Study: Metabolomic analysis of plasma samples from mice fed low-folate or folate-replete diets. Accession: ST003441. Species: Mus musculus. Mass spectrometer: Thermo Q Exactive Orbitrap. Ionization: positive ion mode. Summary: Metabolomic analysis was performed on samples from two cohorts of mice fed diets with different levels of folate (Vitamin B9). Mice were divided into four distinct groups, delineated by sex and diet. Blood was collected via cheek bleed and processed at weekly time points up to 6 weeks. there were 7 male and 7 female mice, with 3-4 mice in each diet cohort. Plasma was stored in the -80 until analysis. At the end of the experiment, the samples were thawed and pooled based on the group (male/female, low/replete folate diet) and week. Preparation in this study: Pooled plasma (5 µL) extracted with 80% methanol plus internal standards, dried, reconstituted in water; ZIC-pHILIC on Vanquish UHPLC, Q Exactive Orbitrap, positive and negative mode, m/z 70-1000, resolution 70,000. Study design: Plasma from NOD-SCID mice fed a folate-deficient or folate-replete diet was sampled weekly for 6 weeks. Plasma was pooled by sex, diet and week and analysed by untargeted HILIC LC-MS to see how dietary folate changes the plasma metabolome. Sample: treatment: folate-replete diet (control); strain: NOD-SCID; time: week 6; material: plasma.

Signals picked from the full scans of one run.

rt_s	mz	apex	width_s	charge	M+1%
96	780.551	1.1e7	16	1	55
96	756.551	9.8e6	16	1	44
96	89.618	5.2e6	12	-	-
96	804.551	3.7e6	15	1	52
96	830.568	3.5e6	16	1	50
96	87.063	3.1e6	13	-	-
96	89.729	2.6e6	16	-	-
96	636.477	2.1e6	10	2	61
96	796.582	1.3e6	18	-	-
97	758.567	2.5e8	20	1	47
97	84.284	1.2e7	17	-	-
97	84.396	5.8e6	12	-	-
97	84.283	3.3e6	20	-	-
97	87.175	2.6e6	9	-	-
97	794.603	1.5e6	17	1	59
97	89.616	1.4e6	14	-	-
99	834.599	2.3e7	17	1	53
99	310.310	1.5e6	15	-	-
99	87.287	1.3e6	18	-	-
99	744.552	1.2e6	22	1	49
100	734.568	2.7e6	23	-	-
100	790.618	1.2e6	24	-	-
101	786.598	9.5e7	23	1	48
101	760.580	7.9e7	21	1	41
101	810.599	4.6e7	21	1	53
101	732.552	4.4e6	20	1	49
101	87.399	4.1e6	10	-	-
101	703.573	3.4e6	23	1	53
101	772.583	2.8e6	23	1	52
101	84.508	2.6e6	15	-	-
101	701.558	2.1e6	14	1	48
101	87.511	2.1e6	23	-	-
101	315.174	1.6e6	14	-	-
102	393.285	4.2e7	14	1	23
102	282.279	3.7e7	14	1	19
102	376.259	2.9e7	14	1	24
102	280.263	1.4e7	14	1	22
102	125.000	2.9e6	13	-	-
102	263.237	2.0e6	11	1	17
102	256.263	1.6e6	15	-	-
102	768.587	1.5e6	21	-	-
102	84.620	1.3e6	17	-	-
104	789.614	4.2e6	25	-	-
104	89.060	3.0e6	16	-	-
106	552.403	3.8e6	16	-	-
106	239.164	2.4e6	10	1	21
106	572.371	1.5e6	14	-	-
106	395.292	1.3e6	14	-	-
107	526.292	2.7e6	17	1	26
107	585.270	2.2e6	13	1	39
107	527.380	1.2e6	13	-	-
108	538.387	2.6e6	17	1	31
109	568.339	5.4e7	16	1	35
109	546.356	2.9e7	16	1	32
109	570.354	5.9e6	15	1	26
110	524.371	1.6e8	18	1	28
110	522.356	1.2e8	18	1	29
110	544.340	9.6e7	17	1	29
110	184.073	2.3e7	29	1	5
110	280.136	5.8e6	15	1	23
110	550.387	4.3e6	16	1	25
110	548.373	3.6e6	16	1	33
110	228.196	2.5e6	13	-	-
110	496.302	2.4e6	10	-	-
110	502.293	2.3e6	16	1	36
110	496.309	2.0e6	7	-	-
111	520.340	2.9e8	18	1	29
111	191.164	1.5e7	8	1	10
111	125.000	4.0e6	14	-	-
111	115.112	3.9e6	9	-	-
111	482.324	2.8e6	20	-	-
111	478.292	2.5e6	20	-	-
111	269.099	1.5e6	17	-	-
111	158.154	1.5e6	10	-	-
111	400.342	1.2e6	16	-	-
112	496.339	3.7e8	20	1	26
112	613.350	5.6e6	15	1	40
112	542.323	5.3e6	16	1	32
112	510.355	3.8e6	17	1	31
112	553.406	1.3e6	17	-	-
114	494.324	1.2e7	18	1	26
114	518.323	6.5e6	20	1	27
114	296.131	1.2e6	10	-	-
115	454.292	1.8e6	21	-	-
115	508.339	1.5e6	14	-	-
115	478.328	1.2e6	25	-	-
116	124.087	3.5e6	31	-	-
116	252.078	1.6e6	14	-	-
117	991.670	1.9e6	20	-	-
117	221.092	1.9e6	15	-	-
118	239.097	6.9e6	13	-	-
118	240.086	2.3e6	9	-	-
118	482.360	2.1e6	17	-	-
119	238.099	1.4e9	13	1	14
119	222.086	4.5e6	13	1	12
119	240.083	3.0e6	9	-	-
119	241.094	2.5e6	13	-	-
119	128.062	2.0e6	17	-	-
120	220.089	1.3e7	13	-	-
120	235.090	7.2e6	14	1	13
